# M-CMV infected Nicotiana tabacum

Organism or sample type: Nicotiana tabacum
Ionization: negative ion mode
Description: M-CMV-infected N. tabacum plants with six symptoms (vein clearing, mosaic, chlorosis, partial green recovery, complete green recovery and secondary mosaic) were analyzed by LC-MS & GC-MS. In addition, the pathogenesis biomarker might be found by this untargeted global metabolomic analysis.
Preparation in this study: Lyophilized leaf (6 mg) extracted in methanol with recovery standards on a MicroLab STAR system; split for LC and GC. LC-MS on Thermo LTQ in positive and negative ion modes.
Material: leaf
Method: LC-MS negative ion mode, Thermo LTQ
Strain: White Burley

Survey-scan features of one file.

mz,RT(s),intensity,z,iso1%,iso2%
272.9,281,1.1e3,-,-,-
335.2,281,8.1e2,-,-,-
769.5,281,7.8e2,-,-,-
320.8,281,7.1e2,-,-,-
463.3,282,5.7e3,1,29,17
698.9,282,1.2e3,-,-,-
301.2,282,1.0e3,-,-,-
709.5,282,8.8e2,-,-,-
620.6,282,8.4e2,-,-,-
280.3,282,8.4e2,-,-,-
605.3,282,8.3e2,-,-,-
272.4,282,7.9e2,-,-,-
664.7,282,7.3e2,-,-,-
209.1,282,3.6e3,1,17,-
663.4,282,1.9e3,1,56,-
516.3,282,1.7e3,-,-,-
491.3,282,1.2e3,-,-,-
86.4,282,1.2e3,-,-,-
257.2,282,1.1e3,-,-,-
604.5,282,9.3e2,-,-,-
603.4,282,7.7e2,-,-,-
831.5,282,7.1e2,-,-,-
501.4,283,2.6e3,-,-,-
475.4,283,1.3e3,-,-,-
591.3,283,1.2e3,1,35,-
459.3,283,1.2e3,-,-,-
282.4,283,9.1e2,-,-,-
499.4,283,2.7e3,1,35,-
397.3,283,2.2e3,-,-,-
144.3,283,1.6e3,-,-,-
597.4,283,1.4e3,1,57,-
833.4,283,1.3e3,1,53,-
337.2,283,9.6e2,-,-,-
572.6,283,8.1e2,-,-,-
599.4,284,3.6e3,1,44,-
683.4,284,2.2e3,1,51,-
652.4,284,1.8e3,-,-,-
645.5,284,1.7e3,-,-,-
607.4,284,1.2e3,-,-,-
334.4,284,7.2e2,-,-,-
715.2,284,5.4e3,1,34,-
333.3,284,1.8e3,-,-,-
601.4,284,1.1e3,-,-,-
280.5,284,1.1e3,-,-,-
476.4,284,1.0e3,-,-,-
376.4,285,1.5e3,-,-,-
817.6,285,1.3e3,-,-,-
334.8,285,9.8e2,-,-,-
447.1,285,7.5e2,-,-,-
630.5,285,7.2e2,-,-,-
415.3,285,1.9e3,-,-,-
270.4,285,1.9e3,-,-,-
589.2,285,1.4e3,-,-,-
567.4,285,1.3e3,-,-,-
754.3,285,8.9e2,-,-,-
647.6,285,7.3e2,-,-,-
713.1,285,7.2e2,-,-,-
329.3,285,5.0e3,-,-,-
549.0,285,2.1e3,-,-,-
197.2,285,1.6e3,-,-,-
328.5,285,1.6e3,-,-,-
753.3,285,1.1e3,-,-,-
344.6,285,1.1e3,-,-,-
525.0,285,1.1e3,-,-,-
606.5,285,7.0e2,-,-,-
569.1,286,4.8e3,1,29,-
305.2,286,4.4e3,1,29,-
398.4,286,7.4e2,-,-,-
752.9,286,7.1e2,-,-,-
609.3,286,1.7e3,-,-,-
156.3,286,1.0e3,-,-,-
334.3,286,8.3e2,-,-,-
263.4,286,8.3e2,-,-,-
672.4,286,8.2e2,-,-,-
565.3,286,7.5e2,-,-,-
643.0,287,1.1e3,-,-,-
473.2,287,8.5e2,-,-,-
655.7,287,1.4e3,1,53,-
627.1,287,9.3e2,-,-,-
679.3,287,9.2e2,-,-,-
635.5,287,8.2e2,-,-,-
632.4,288,1.7e3,1,60,-
709.5,288,1.6e3,1,55,-
548.7,288,1.4e3,-,-,-
631.5,288,9.7e2,-,-,-
710.4,288,9.3e2,-,-,-
501.4,288,2.6e3,-,-,-
695.4,288,1.0e3,-,-,-
526.5,288,9.8e2,-,-,-
717.2,288,9.2e2,-,-,-
711.4,288,9.0e2,-,-,-
458.9,288,8.3e2,-,-,-
562.4,288,7.4e2,-,-,-
482.7,289,1.3e3,-,-,-
831.9,289,8.9e2,-,-,-
718.5,289,7.7e2,-,-,-
575.3,289,4.6e3,1,34,16
456.4,289,1.4e3,-,-,-
622.5,289,1.2e3,-,-,-
965.5,289,9.8e2,-,-,-
343.3,290,2.1e3,-,-,-
539.4,290,1.2e3,1,48,-
670.6,290,1.1e3,-,-,-
647.4,290,9.5e2,1,66,-
325.4,290,9.5e2,-,-,-
265.2,290,9.0e2,-,-,-
691.3,290,7.5e2,-,-,-
418.6,290,7.2e2,-,-,-
383.3,290,3.8e3,1,30,-
439.3,290,1.5e3,1,43,-
821.4,290,8.5e2,-,-,-
387.2,291,2.6e3,1,23,-
811.4,291,2.1e3,-,-,-
707.3,291,1.0e3,-,-,-
500.6,291,8.7e2,-,-,-
344.4,291,8.6e2,-,-,-
613.4,291,7.7e2,-,-,-
708.4,291,7.5e2,-,-,-
381.2,291,4.6e3,-,-,-
617.2,291,8.6e2,-,-,-
500.4,291,8.4e2,-,-,-
681.2,292,2.5e3,1,33,-
221.0,292,2.2e3,-,-,-
223.1,292,1.2e3,-,-,-
666.6,292,1.2e3,-,-,-
259.2,292,8.3e2,-,-,-
352.6,292,7.6e2,-,-,-
287.3,292,5.4e3,1,26,-
753.5,292,1.3e3,-,-,-
258.8,292,1.1e3,-,-,-
111.0,292,1.1e3,-,-,-
128.2,292,1.1e3,-,-,-
832.4,292,1.0e3,-,-,-
729.5,292,9.9e2,-,-,-
286.6,292,9.8e2,-,-,-
362.3,292,8.3e2,-,-,-
616.1,292,8.3e2,-,-,-
650.5,292,7.8e2,-,-,-
619.4,293,1.8e3,-,-,-
789.5,293,1.0e3,1,73,-
197.2,293,4.7e3,-,-,-
413.3,293,3.7e3,-,-,-
788.9,293,1.6e3,-,-,-
482.4,293,1.5e3,-,-,-
589.2,293,1.3e3,-,-,-
169.1,293,1.1e3,-,-,-
441.3,293,1.1e3,-,-,-
616.7,293,9.5e2,-,-,-
694.5,293,8.5e2,-,-,-
610.6,293,8.0e2,-,-,-
702.7,293,7.3e2,-,-,-
719.4,294,1.9e3,-,-,-
889.3,294,7.9e2,-,-,-
376.4,294,7.7e2,-,-,-
515.2,294,7.6e2,-,-,-
433.4,294,3.5e3,1,27,-
382.2,294,3.1e3,-,-,-
697.1,294,2.5e3,-,-,-
355.3,294,2.3e3,-,-,-
439.4,294,1.3e3,-,-,-
456.5,294,1.3e3,-,-,-
733.2,294,9.9e2,-,-,-
721.4,294,9.2e2,-,-,-
282.4,294,8.9e2,-,-,-
665.4,295,2.3e3,-,-,-
494.5,295,1.9e3,-,-,-
703.5,295,1.9e3,1,41,-
411.4,295,1.9e3,-,-,-
463.1,295,1.8e3,-,-,-
705.5,295,1.2e3,-,-,-
453.4,295,1.1e3,-,-,-
414.4,295,9.8e2,-,-,-
755.5,295,8.9e2,-,-,-
410.5,295,7.1e2,-,-,-
201.3,295,4.3e3,-,-,-
401.4,295,2.4e3,1,27,-
689.5,295,2.3e3,-,-,-
607.3,295,1.7e3,-,-,-
839.9,295,1.7e3,-,-,-
669.5,295,1.7e3,-,-,-
608.5,295,1.6e3,-,-,-
502.6,295,1.3e3,-,-,-
813.5,295,1.2e3,-,-,-
804.6,295,1.1e3,-,-,-
489.5,295,1.0e3,-,-,-
592.4,295,9.3e2,-,-,-
706.5,295,9.1e2,-,-,-
419.4,295,8.5e2,-,-,-
238.4,295,8.2e2,-,-,-
794.8,295,7.5e2,-,-,-
503.4,296,5.0e3,1,38,-
307.3,296,3.1e3,-,-,-
361.1,296,2.9e3,-,-,-
759.4,296,2.5e3,1,54,-
393.2,296,1.9e3,-,-,-
400.5,296,1.6e3,-,-,-
749.5,296,1.5e3,-,-,-
360.5,296,1.1e3,-,-,-
569.6,296,1.1e3,-,-,-
600.5,296,1.0e3,-,-,-
